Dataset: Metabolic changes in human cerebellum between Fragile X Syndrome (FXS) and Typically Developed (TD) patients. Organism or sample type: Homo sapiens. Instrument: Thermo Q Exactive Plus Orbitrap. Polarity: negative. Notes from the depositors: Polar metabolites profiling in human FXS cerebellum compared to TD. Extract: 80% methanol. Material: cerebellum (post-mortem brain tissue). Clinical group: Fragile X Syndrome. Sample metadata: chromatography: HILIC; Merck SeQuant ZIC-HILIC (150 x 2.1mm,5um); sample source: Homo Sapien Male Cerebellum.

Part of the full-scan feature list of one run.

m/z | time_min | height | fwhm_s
235.956 | 5.11 | 1.6e5 | 10
346.119 | 5.11 | 1.4e5 | 13
130.086 | 5.11 | 1.4e5 | 4
136.027 | 5.11 | 1.1e5 | 13
315.034 | 5.11 | 1.0e5 | 14
160.060 | 5.11 | 9.5e4 | 17
71.012 | 5.11 | 9.1e4 | 20
89.031 | 5.11 | 7.4e4 | 6
198.026 | 5.11 | 4.0e4 | 13
366.972 | 5.11 | 4.0e4 | 12
235.983 | 5.11 | 3.0e4 | 13
116.932 | 5.11 | 2.9e4 | 16
116.034 | 5.11 | 2.4e4 | 25
410.162 | 5.11 | 2.3e4 | 44
432.970 | 5.11 | 2.3e4 | 13
326.990 | 5.12 | 4.0e4 | 12
91.021 | 5.14 | 2.0e5 | 52
309.026 | 5.14 | 8.1e4 | 12
331.008 | 5.14 | 3.7e4 | 15
219.013 | 5.14 | 3.6e4 | 17
451.073 | 5.14 | 3.1e4 | 10
396.146 | 5.14 | 3.0e4 | 27
131.070 | 5.14 | 3.0e4 | 41
107.049 | 5.14 | 2.9e4 | 106
158.016 | 5.14 | 2.7e4 | 19
236.955 | 5.14 | 4.4e4 | 13
201.906 | 5.16 | 1.0e5 | 42
135.036 | 5.16 | 4.6e4 | 7
256.846 | 5.16 | 4.2e4 | 20
251.104 | 5.16 | 2.3e4 | 14
236.960 | 5.16 | 2.2e4 | 14
170.081 | 5.16 | 2.1e4 | 16
146.060 | 5.16 | 2.0e4 | 6
144.110 | 5.18 | 3.3e4 | 229
218.969 | 5.18 | 3.0e4 | 41
96.976 | 5.18 | 2.8e4 | 6
319.934 | 5.18 | 2.4e4 | 14
85.998 | 5.18 | 2.1e4 | 12
171.946 | 5.21 | 8.1e4 | 13
97.028 | 5.21 | 4.4e4 | 10
322.046 | 5.21 | 2.6e4 | 9
296.931 | 5.21 | 2.3e4 | 20
152.071 | 5.21 | 2.3e4 | 7
187.041 | 5.23 | 1.1e5 | 10
324.075 | 5.23 | 3.7e4 | 21
113.034 | 5.23 | 2.6e4 | 51
146.045 | 5.26 | 5.1e4 | 12
269.024 | 5.26 | 3.9e4 | 17
353.146 | 5.26 | 3.5e4 | 15
219.991 | 5.26 | 3.2e4 | 17
190.848 | 5.26 | 3.0e4 | 25
196.903 | 5.26 | 2.5e4 | 29
186.045 | 5.26 | 2.4e4 | 9
217.880 | 5.26 | 2.3e4 | 12
182.854 | 5.26 | 1.9e4 | 7
272.820 | 5.26 | 1.9e4 | 19
203.103 | 5.28 | 7.0e4 | 26
97.039 | 5.28 | 3.6e4 | 10
115.050 | 5.28 | 2.6e4 | 12
94.029 | 5.28 | 2.5e4 | 28
205.015 | 5.28 | 2.1e4 | 12
126.055 | 5.28 | 2.1e4 | 9
100.932 | 5.30 | 1.8e5 | 12
90.932 | 5.30 | 1.6e5 | 47
148.051 | 5.30 | 1.1e5 | 12
136.051 | 5.30 | 1.1e5 | 10
115.920 | 5.30 | 1.1e5 | 16
131.035 | 5.30 | 8.2e4 | 4
204.017 | 5.30 | 6.4e4 | 12
230.012 | 5.30 | 6.4e4 | 10
147.067 | 5.30 | 5.5e4 | 7
107.024 | 5.30 | 5.3e4 | 6
103.014 | 5.30 | 4.6e4 | 13
186.022 | 5.30 | 4.0e4 | 10
111.055 | 5.30 | 3.9e4 | 9
173.046 | 5.30 | 3.9e4 | 9
138.066 | 5.30 | 3.6e4 | 10
132.899 | 5.30 | 3.6e4 | 108
226.083 | 5.30 | 3.2e4 | 7
604.035 | 5.30 | 3.1e4 | 4
96.055 | 5.30 | 2.7e4 | 6
206.012 | 5.30 | 2.6e4 | 10
123.019 | 5.30 | 2.6e4 | 6
122.024 | 5.30 | 2.4e4 | 13
355.188 | 5.31 | 2.7e4 | 46
163.062 | 5.33 | 9.9e4 | 10
186.078 | 5.33 | 8.7e4 | 7
133.051 | 5.33 | 6.6e4 | 10
248.007 | 5.33 | 5.6e4 | 12
198.078 | 5.33 | 4.7e4 | 6
317.102 | 5.33 | 4.5e4 | 9
172.061 | 5.33 | 4.4e4 | 12
177.077 | 5.33 | 4.4e4 | 13
146.071 | 5.33 | 4.3e4 | 9
151.039 | 5.33 | 3.0e4 | 13
210.078 | 5.33 | 2.3e4 | 7
155.070 | 5.33 | 2.3e4 | 15
168.102 | 5.33 | 2.2e4 | 34
107.037 | 5.33 | 2.0e4 | 6
215.064 | 5.35 | 4.4e4 | 12
116.923 | 5.35 | 2.8e4 | 7
250.003 | 5.35 | 2.7e4 | 11
137.891 | 5.35 | 2.3e4 | 31
127.039 | 5.35 | 2.0e4 | 18
110.023 | 5.35 | 2.0e4 | 13
214.898 | 5.38 | 2.3e4 | 16
182.854 | 5.38 | 2.3e4 | 12
244.897 | 5.38 | 2.2e4 | 9
201.113 | 5.38 | 2.2e4 | 23
272.019 | 5.38 | 2.0e4 | 16
124.000 | 5.40 | 2.0e4 | 20
162.913 | 5.43 | 4.0e4 | 15
159.918 | 5.43 | 2.0e4 | 9
200.895 | 5.43 | 2.0e4 | 7
106.917 | 5.43 | 1.9e4 | 13
243.899 | 5.45 | 3.4e4 | 9
156.920 | 5.45 | 3.3e4 | 29
169.086 | 5.45 | 2.9e4 | 25
97.028 | 5.48 | 3.2e4 | 6
116.034 | 5.48 | 2.8e4 | 25
116.931 | 5.48 | 2.5e4 | 12
122.966 | 5.48 | 2.4e4 | 22
204.913 | 5.48 | 2.3e4 | 20
201.077 | 5.48 | 2.0e4 | 13
83.024 | 5.50 | 1.2e5 | 7
136.050 | 5.50 | 4.3e4 | 7
213.149 | 5.52 | 2.7e4 | 16
174.905 | 5.52 | 2.1e4 | 13
183.138 | 5.52 | 2.1e4 | 16
145.051 | 5.55 | 1.9e5 | 7
130.040 | 5.55 | 4.6e4 | 15
95.024 | 5.55 | 4.5e4 | 23
149.046 | 5.55 | 3.5e4 | 7
110.024 | 5.55 | 3.0e4 | 99
146.035 | 5.55 | 2.4e4 | 7
216.089 | 5.55 | 2.4e4 | 9
199.097 | 5.55 | 2.2e4 | 22
165.077 | 5.55 | 2.1e4 | 6
210.078 | 5.55 | 1.9e4 | 6
84.008 | 5.57 | 2.0e5 | 26
82.028 | 5.57 | 9.4e4 | 7
131.035 | 5.57 | 6.8e4 | 7
122.035 | 5.57 | 6.2e4 | 10
124.050 | 5.57 | 5.8e4 | 9
184.097 | 5.57 | 5.1e4 | 18
138.066 | 5.57 | 4.7e4 | 7
207.138 | 5.57 | 2.6e4 | 28
123.019 | 5.57 | 2.6e4 | 10
184.062 | 5.57 | 2.5e4 | 6
228.089 | 5.57 | 2.4e4 | 3
161.082 | 5.57 | 2.2e4 | 6
170.081 | 5.60 | 2.0e4 | 13
289.056 | 5.60 | 6.1e4 | 17
75.007 | 5.62 | 1.1e5 | 45
119.034 | 5.62 | 4.3e4 | 16
288.930 | 5.62 | 3.8e4 | 64
239.065 | 5.62 | 2.8e4 | 13
351.056 | 5.62 | 2.7e4 | 16
302.061 | 5.62 | 2.4e4 | 11
155.070 | 5.62 | 2.4e4 | 16
406.991 | 5.62 | 2.3e4 | 16
329.048 | 5.62 | 2.0e4 | 19
229.959 | 5.65 | 2.7e4 | 15
237.091 | 5.65 | 2.6e4 | 8
268.071 | 5.65 | 2.5e4 | 14
478.162 | 5.65 | 2.4e4 | 17
230.012 | 5.65 | 2.2e4 | 15
131.090 | 5.67 | 1.2e5 | 7
330.069 | 5.67 | 4.8e4 | 16
280.079 | 5.67 | 4.1e4 | 14
267.953 | 5.67 | 3.4e4 | 15
186.022 | 5.67 | 2.3e4 | 9
239.105 | 5.67 | 2.2e4 | 4
229.964 | 5.67 | 2.0e4 | 12
366.999 | 5.67 | 2.0e4 | 16
176.056 | 5.69 | 8.8e4 | 15
116.930 | 5.69 | 5.9e4 | 7
322.115 | 5.69 | 2.9e4 | 15
245.945 | 5.69 | 2.5e4 | 13
166.061 | 5.69 | 2.3e4 | 10
279.060 | 5.70 | 3.4e4 | 11
114.933 | 5.72 | 1.8e5 | 7
150.016 | 5.72 | 1.1e5 | 16
396.116 | 5.72 | 4.1e4 | 10
147.067 | 5.72 | 3.6e4 | 7
190.009 | 5.72 | 3.6e4 | 16
165.990 | 5.72 | 3.1e4 | 12
139.006 | 5.72 | 2.9e4 | 7
418.098 | 5.72 | 2.5e4 | 12
213.143 | 5.72 | 2.4e4 | 6
213.012 | 5.74 | 1.1e5 | 16
228.960 | 5.74 | 9.3e4 | 14
225.966 | 5.74 | 6.1e4 | 14
116.070 | 5.74 | 5.7e4 | 16
128.040 | 5.74 | 5.5e4 | 7
172.062 | 5.74 | 3.1e4 | 6
339.123 | 5.74 | 2.7e4 | 13
160.051 | 5.74 | 2.6e4 | 9
113.023 | 5.74 | 2.5e4 | 41
82.953 | 5.74 | 2.3e4 | 42
201.965 | 5.74 | 2.0e4 | 9
245.078 | 5.74 | 1.9e4 | 15
239.105 | 5.74 | 1.9e4 | 4
228.964 | 5.77 | 2.6e4 | 12
146.060 | 5.77 | 2.2e4 | 16
190.848 | 5.77 | 2.2e4 | 7
178.071 | 5.79 | 4.3e4 | 15
122.024 | 5.79 | 2.3e4 | 63
106.917 | 5.79 | 1.9e4 | 17
148.051 | 5.82 | 1.4e5 | 15
157.051 | 5.82 | 1.4e5 | 9
131.035 | 5.82 | 1.2e5 | 6
92.024 | 5.82 | 1.2e5 | 6
120.056 | 5.82 | 1.2e5 | 15
100.932 | 5.82 | 1.2e5 | 17
159.066 | 5.82 | 1.2e5 | 10
134.035 | 5.82 | 1.1e5 | 13
186.078 | 5.82 | 1.1e5 | 9
121.051 | 5.82 | 1.0e5 | 13
122.035 | 5.82 | 9.5e4 | 4
105.045 | 5.82 | 8.3e4 | 23
175.062 | 5.82 | 8.3e4 | 10
107.043 | 5.82 | 8.0e4 | 23
107.024 | 5.82 | 7.4e4 | 9
118.040 | 5.82 | 7.0e4 | 15
130.040 | 5.82 | 6.7e4 | 10
110.035 | 5.82 | 6.6e4 | 6
133.051 | 5.82 | 6.4e4 | 13
189.077 | 5.82 | 6.2e4 | 13
198.078 | 5.82 | 6.2e4 | 9
162.066 | 5.82 | 6.1e4 | 13
108.019 | 5.82 | 5.5e4 | 13
233.021 | 5.82 | 5.2e4 | 9
144.056 | 5.82 | 5.0e4 | 6
216.089 | 5.82 | 4.9e4 | 4
125.034 | 5.82 | 4.7e4 | 6
184.062 | 5.82 | 4.7e4 | 4
177.077 | 5.82 | 4.6e4 | 4
187.061 | 5.82 | 4.4e4 | 15
173.046 | 5.82 | 4.3e4 | 9
146.071 | 5.82 | 4.2e4 | 22
225.089 | 5.82 | 3.9e4 | 4
202.073 | 5.82 | 3.4e4 | 12
210.078 | 5.82 | 3.2e4 | 12
113.034 | 5.82 | 2.7e4 | 54
228.089 | 5.82 | 2.2e4 | 4
309.119 | 5.82 | 2.1e4 | 15
123.019 | 5.82 | 2.0e4 | 20
90.932 | 5.84 | 2.0e5 | 20
247.969 | 5.84 | 6.4e4 | 8
221.974 | 5.84 | 3.2e4 | 10
203.979 | 5.84 | 3.2e4 | 10
265.964 | 5.84 | 3.1e4 | 10
152.071 | 5.84 | 1.9e4 | 9
225.064 | 5.84 | 6.1e4 | 12
116.931 | 5.86 | 3.2e4 | 17
277.013 | 5.86 | 2.9e4 | 12
218.969 | 5.86 | 2.3e4 | 15
99.007 | 5.86 | 2.0e4 | 15
99.924 | 5.89 | 9.2e4 | 109
134.912 | 5.89 | 7.2e4 | 201
328.974 | 5.89 | 3.9e4 | 12
136.918 | 5.89 | 2.8e4 | 38
139.006 | 5.89 | 2.5e4 | 9
241.038 | 5.89 | 2.2e4 | 9
337.050 | 5.89 | 2.0e4 | 29
90.932 | 5.91 | 2.0e5 | 9
229.048 | 5.92 | 1.5e5 | 14
136.050 | 5.94 | 6.7e4 | 7
116.923 | 5.94 | 3.1e4 | 7
109.039 | 5.96 | 1.9e5 | 13
100.984 | 5.96 | 1.5e5 | 120
91.029 | 5.96 | 8.6e4 | 7
187.072 | 5.96 | 7.9e4 | 15
126.019 | 5.96 | 7.3e4 | 13
92.024 | 5.96 | 6.9e4 | 28
121.051 | 5.96 | 4.8e4 | 12
162.913 | 5.96 | 2.8e4 | 37
286.998 | 5.96 | 2.5e4 | 10
93.000 | 5.96 | 2.3e4 | 15
166.061 | 5.96 | 2.3e4 | 10
200.173 | 5.96 | 2.1e4 | 45
132.056 | 5.99 | 1.7e5 | 7
145.051 | 5.99 | 1.6e5 | 16
192.033 | 5.99 | 1.1e5 | 13
199.072 | 5.99 | 8.1e4 | 13
148.051 | 5.99 | 8.0e4 | 31
134.035 | 5.99 | 6.4e4 | 31
120.056 | 5.99 | 6.3e4 | 32
133.051 | 5.99 | 5.4e4 | 22
177.077 | 5.99 | 3.9e4 | 6
124.050 | 5.99 | 3.8e4 | 18
201.077 | 5.99 | 2.7e4 | 9
216.089 | 5.99 | 2.2e4 | 6
225.089 | 5.99 | 2.1e4 | 12
144.029 | 6.01 | 8.7e4 | 13
158.892 | 6.01 | 6.9e4 | 249
131.035 | 6.01 | 6.8e4 | 9
138.066 | 6.01 | 4.1e4 | 22
107.024 | 6.01 | 4.1e4 | 26
111.055 | 6.01 | 3.2e4 | 7
202.073 | 6.01 | 2.7e4 | 9
173.046 | 6.01 | 2.7e4 | 25
99.044 | 6.01 | 2.2e4 | 6
143.915 | 6.03 | 1.3e5 | 146
245.971 | 6.03 | 6.9e4 | 9
182.854 | 6.03 | 2.9e4 | 47
159.077 | 6.03 | 2.7e4 | 16
298.998 | 6.03 | 2.1e4 | 13
119.034 | 6.06 | 3.5e4 | 13
334.798 | 6.06 | 2.6e4 | 37
162.960 | 6.06 | 2.2e4 | 9
137.891 | 6.06 | 2.1e4 | 10
116.034 | 6.08 | 4.2e4 | 13
209.969 | 6.08 | 4.1e4 | 12
288.966 | 6.08 | 4.0e4 | 10
214.898 | 6.08 | 3.3e4 | 51
116.923 | 6.08 | 3.3e4 | 9
224.916 | 6.08 | 2.3e4 | 6
174.905 | 6.08 | 2.3e4 | 20
179.906 | 6.08 | 1.9e4 | 22
242.078 | 6.11 | 5.2e4 | 11
113.023 | 6.11 | 3.2e4 | 13
93.016 | 6.11 | 2.2e4 | 26
138.019 | 6.13 | 2.5e4 | 16
230.841 | 6.13 | 2.1e4 | 35
226.844 | 6.13 | 2.0e4 | 5
283.079 | 6.14 | 1.3e5 | 13
100.984 | 6.16 | 1.3e5 | 7
75.007 | 6.16 | 1.1e5 | 9
186.078 | 6.16 | 5.6e4 | 31
162.066 | 6.16 | 4.1e4 | 31
116.923 | 6.16 | 3.1e4 | 7
339.796 | 6.16 | 2.2e4 | 45
101.060 | 6.18 | 1.3e5 | 39
234.838 | 6.18 | 6.5e4 | 174
156.920 | 6.18 | 4.5e4 | 105
340.796 | 6.18 | 3.4e4 | 32
302.022 | 6.18 | 2.4e4 | 30
182.864 | 6.18 | 2.4e4 | 28
185.021 | 6.18 | 2.4e4 | 12
118.926 | 6.21 | 1.5e5 | 169
108.933 | 6.21 | 8.0e4 | 283
91.029 | 6.21 | 6.8e4 | 4
206.046 | 6.21 | 6.1e4 | 99
262.987 | 6.21 | 3.6e4 | 10
125.034 | 6.21 | 2.7e4 | 13
168.102 | 6.21 | 2.6e4 | 20
145.051 | 6.23 | 1.8e5 | 6
130.040 | 6.23 | 8.1e4 | 20
131.035 | 6.23 | 6.5e4 | 12
121.051 | 6.23 | 6.0e4 | 6
105.045 | 6.23 | 5.1e4 | 28
189.077 | 6.23 | 4.3e4 | 31
202.073 | 6.23 | 3.8e4 | 9
189.087 | 6.23 | 3.3e4 | 20
172.062 | 6.23 | 3.2e4 | 6
116.933 | 6.23 | 3.1e4 | 10
97.028 | 6.23 | 2.8e4 | 7
93.008 | 6.23 | 2.4e4 | 7
201.077 | 6.23 | 2.4e4 | 6
243.062 | 6.25 | 1.5e5 | 12
198.078 | 6.25 | 3.5e4 | 23
190.848 | 6.25 | 2.4e4 | 56
186.114 | 6.25 | 2.4e4 | 10
94.992 | 6.25 | 2.2e4 | 18
182.931 | 6.25 | 2.0e4 | 7
152.046 | 6.25 | 1.9e4 | 12
149.033 | 6.28 | 3.8e4 | 10
240.887 | 6.28 | 3.0e4 | 25
217.854 | 6.28 | 2.2e4 | 35
337.797 | 6.28 | 2.4e4 | 54
90.922 | 6.30 | 1.4e5 | 53
136.051 | 6.33 | 8.5e4 | 12
116.930 | 6.33 | 7.8e4 | 6
110.035 | 6.33 | 4.1e4 | 23
147.067 | 6.33 | 3.7e4 | 9
172.023 | 6.33 | 3.6e4 | 10
187.061 | 6.33 | 3.1e4 | 9
168.102 | 6.33 | 3.0e4 | 26
185.092 | 6.33 | 3.0e4 | 19
111.055 | 6.33 | 2.5e4 | 20
144.056 | 6.33 | 2.2e4 | 7
133.065 | 6.33 | 2.1e4 | 22
201.113 | 6.33 | 2.0e4 | 42
116.070 | 6.35 | 1.6e5 | 4
165.076 | 6.35 | 4.0e4 | 10
139.006 | 6.35 | 2.7e4 | 51
153.029 | 6.35 | 1.9e4 | 19
290.944 | 6.40 | 4.9e4 | 13
108.019 | 6.40 | 4.1e4 | 20
97.028 | 6.40 | 3.1e4 | 44
165.005 | 6.40 | 3.1e4 | 16
224.956 | 6.40 | 2.7e4 | 13
173.007 | 6.42 | 1.4e5 | 12
213.000 | 6.42 | 4.1e4 | 12
248.957 | 6.42 | 3.9e4 | 13
224.946 | 6.42 | 2.4e4 | 12
362.114 | 6.42 | 2.2e4 | 12
170.081 | 6.42 | 2.1e4 | 13
